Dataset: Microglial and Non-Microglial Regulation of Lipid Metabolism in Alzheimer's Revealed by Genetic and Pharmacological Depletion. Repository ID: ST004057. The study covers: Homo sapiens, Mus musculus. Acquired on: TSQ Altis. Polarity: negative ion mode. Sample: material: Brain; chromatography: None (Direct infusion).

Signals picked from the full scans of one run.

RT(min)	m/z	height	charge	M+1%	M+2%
0.23	642.7	1.5e4	-	-	-
0.23	979.8	1.2e4	-	-	-
0.24	918.0	3.7e4	-	-	-
0.24	947.9	3.2e4	-	-	-
0.25	966.8	2.3e4	-	-	-
0.25	970.7	2.3e4	-	-	-
0.25	984.3	1.7e4	-	-	-
0.25	645.8	1.1e4	-	-	-
0.27	917.5	5.1e4	-	-	-
0.27	705.3	2.4e4	-	-	-
0.27	965.2	2.4e4	-	-	-
0.27	643.2	1.7e4	-	-	-
0.27	610.6	1.6e4	-	-	-
0.27	977.7	1.2e4	-	-	-
0.28	831.4	5.9e4	-	-	-
0.28	931.3	3.1e4	-	-	-
0.28	604.0	1.9e4	-	-	-
0.28	697.4	1.9e4	-	-	-
0.28	983.4	1.6e4	-	-	-
0.28	970.5	1.4e4	-	-	-
0.28	639.2	1.4e4	-	-	-
0.28	973.7	1.1e4	-	-	-
0.29	706.0	2.3e4	-	-	-
0.29	605.2	1.9e4	-	-	-
0.29	664.4	1.6e4	-	-	-
0.29	959.9	1.1e4	-	-	-
0.29	623.4	1.1e4	-	-	-
0.29	957.3	1.1e4	-	-	-
0.31	921.4	4.2e4	-	-	-
0.31	662.6	1.5e4	-	-	-
0.31	999.5	1.5e4	-	-	-
0.31	618.5	9.0e3	-	-	-
0.32	916.0	2.8e4	-	-	-
0.32	927.4	2.2e4	-	-	-
0.32	625.2	1.1e4	-	-	-
0.33	912.5	4.1e4	-	-	-
0.33	972.2	1.8e4	-	-	-
0.33	939.8	1.4e4	-	-	-
0.33	989.8	1.1e4	-	-	-
0.33	955.0	8.7e3	-	-	-
0.35	815.8	6.5e4	-	-	-
0.35	895.5	6.2e4	-	-	-
0.35	691.3	2.8e4	1	58	-
0.35	627.3	2.5e4	-	-	-
0.35	942.6	2.3e4	-	-	-
0.35	656.2	1.7e4	-	-	-
0.35	974.9	1.7e4	-	-	-
0.35	617.0	1.6e4	-	-	-
0.35	633.7	1.6e4	-	-	-
0.35	971.7	1.5e4	-	-	-
0.35	677.3	1.5e4	-	-	-
0.35	956.6	1.3e4	-	-	-
0.36	897.0	3.0e4	-	-	-
0.36	636.3	2.4e4	-	-	-
0.36	606.3	1.7e4	-	-	-
0.36	969.5	1.6e4	-	-	-
0.36	635.3	1.4e4	-	-	-
0.36	614.5	1.3e4	-	-	-
0.36	961.4	1.3e4	-	-	-
0.37	706.6	2.6e4	1	68	-
0.37	953.7	2.4e4	-	-	-
0.37	937.0	2.3e4	-	-	-
0.37	993.7	1.7e4	-	-	-
0.37	968.7	1.5e4	-	-	-
0.37	975.6	1.3e4	-	-	-
0.37	669.2	1.2e4	-	-	-
0.39	692.6	4.1e4	-	-	-
0.39	964.5	3.8e4	-	-	-
0.39	994.4	2.3e4	-	-	-
0.39	972.4	2.0e4	-	-	-
0.39	958.3	1.6e4	-	-	-
0.39	655.6	1.1e4	-	-	-
0.39	638.1	1.0e4	-	-	-
0.40	953.1	2.3e4	-	-	-
0.40	994.8	1.9e4	-	-	-
0.40	967.6	1.5e4	-	-	-
0.41	998.4	2.4e4	1	48	-
0.41	633.2	2.0e4	-	-	-
0.41	977.2	1.7e4	-	-	-
0.41	973.0	1.5e4	1	58	-
0.41	611.3	1.4e4	-	-	-
0.43	962.6	2.4e4	-	-	-
0.43	990.7	1.6e4	-	-	-
0.43	613.3	1.4e4	-	-	-
0.43	979.9	1.3e4	-	-	-
0.44	671.6	2.5e4	-	-	-
0.44	621.2	1.8e4	-	-	-
0.44	634.8	1.6e4	-	-	-
0.44	638.4	1.5e4	-	-	-
0.44	988.9	1.0e4	-	-	-
0.45	630.0	3.3e4	-	-	-
0.45	640.3	2.8e4	-	-	-
0.47	699.7	6.7e4	-	-	-
0.47	619.3	3.7e4	-	-	-
0.47	665.3	2.5e4	-	-	-
0.47	623.4	1.3e4	-	-	-
0.47	960.9	1.2e4	-	-	-
0.47	988.5	9.1e3	-	-	-
0.48	934.2	3.3e4	-	-	-
0.48	643.4	3.0e4	-	-	-
0.48	625.5	2.9e4	-	-	-
0.48	963.5	2.0e4	-	-	-
0.48	617.4	1.7e4	-	-	-
0.48	983.9	1.5e4	-	-	-
0.49	980.7	2.3e4	-	-	-
0.49	971.3	1.6e4	-	-	-
0.49	707.0	1.6e4	-	-	-
0.49	697.5	1.5e4	-	-	-
0.49	653.1	1.1e4	-	-	-
0.49	605.9	1.1e4	-	-	-
0.51	929.0	1.9e4	-	-	-
0.51	643.1	1.8e4	-	-	-
0.51	983.1	1.3e4	-	-	-
0.51	649.0	1.3e4	-	-	-
0.52	948.9	3.3e4	-	-	-
0.52	654.3	2.9e4	-	-	-
0.52	994.8	1.5e4	-	-	-
0.52	999.1	9.4e3	-	-	-
0.53	953.9	2.2e4	-	-	-
0.53	705.4	2.0e4	-	-	-
0.53	666.2	1.7e4	-	-	-
0.53	607.3	1.5e4	-	-	-
0.55	734.4	8.6e4	-	-	-
0.55	733.2	5.1e4	-	-	-
0.55	646.3	3.0e4	-	-	-
0.55	924.8	2.7e4	-	-	-
0.55	961.6	2.1e4	-	-	-
0.55	669.4	2.1e4	-	-	-
0.55	616.4	1.8e4	-	-	-
0.55	958.6	1.8e4	-	-	-
0.55	637.1	1.6e4	-	-	-
0.55	638.8	1.5e4	-	-	-
0.55	970.3	1.4e4	-	-	-
0.55	974.2	1.3e4	-	-	-
0.56	704.0	1.8e4	-	-	-
0.56	924.1	1.6e4	-	-	-
0.56	639.4	1.4e4	-	-	-
0.56	947.0	1.3e4	-	-	-
0.56	641.2	1.3e4	-	-	-
0.57	950.6	2.9e4	-	-	-
0.57	989.0	7.6e3	-	-	-
0.59	900.0	3.6e4	-	-	-
0.59	940.4	2.8e4	-	-	-
0.59	937.5	2.2e4	-	-	-
0.59	999.5	1.6e4	-	-	-
0.59	998.6	1.2e4	-	-	-
0.59	971.7	5.1e3	-	-	-
0.60	916.5	5.4e4	-	-	-
0.60	645.3	2.4e4	-	-	-
0.60	995.4	2.3e4	-	-	-
0.60	707.4	1.9e4	-	-	-
0.61	675.3	3.7e4	-	-	-
0.61	626.4	3.3e4	-	-	-
0.61	977.5	1.7e4	-	-	-
0.61	976.0	1.7e4	-	-	-
0.61	605.3	1.7e4	-	-	-
0.61	622.6	1.6e4	-	-	-
0.61	980.3	1.5e4	-	-	-
0.61	973.6	1.3e4	-	-	-
0.61	957.8	1.2e4	-	-	-
0.63	690.4	4.7e4	-	-	-
0.63	640.2	2.9e4	-	-	-
0.63	667.2	1.1e4	-	-	-
0.64	916.0	3.4e4	-	-	-
0.64	954.3	2.3e4	-	-	-
0.64	968.9	1.6e4	-	-	-
0.64	635.1	1.1e4	-	-	-
0.65	733.6	3.6e4	-	-	-
0.65	704.8	2.9e4	-	-	-
0.65	984.4	1.7e4	1	74	-
0.65	653.3	1.7e4	-	-	-
0.65	951.8	1.5e4	-	-	-
0.65	957.0	1.0e4	-	-	-
0.67	966.5	3.0e4	-	-	-
0.67	927.0	2.3e4	1	60	-
0.67	996.5	1.9e4	-	-	-
0.67	935.0	1.9e4	-	-	-
0.67	665.1	1.8e4	-	-	-
0.67	665.9	1.7e4	-	-	-
0.67	667.5	1.7e4	-	-	-
0.67	650.9	1.4e4	-	-	-
0.67	958.9	9.2e3	-	-	-
0.68	855.9	4.8e4	-	-	-
0.68	962.3	2.8e4	-	-	-
0.68	613.3	2.2e4	-	-	-
0.68	642.4	2.1e4	-	-	-
0.68	984.6	1.8e4	1	71	-
0.69	654.5	2.6e4	-	-	-
0.69	976.4	2.6e4	-	-	-
0.69	951.2	2.2e4	-	-	-
0.69	610.3	2.1e4	-	-	-
0.69	698.7	2.0e4	-	-	-
0.69	941.0	2.0e4	-	-	-
0.69	922.9	1.9e4	-	-	-
0.69	611.0	1.9e4	-	-	-
0.69	645.4	1.7e4	-	-	-
0.69	981.4	1.7e4	-	-	-
0.71	974.6	1.8e4	1	95	-
0.71	972.3	1.6e4	-	-	-
0.71	997.6	1.5e4	-	-	-
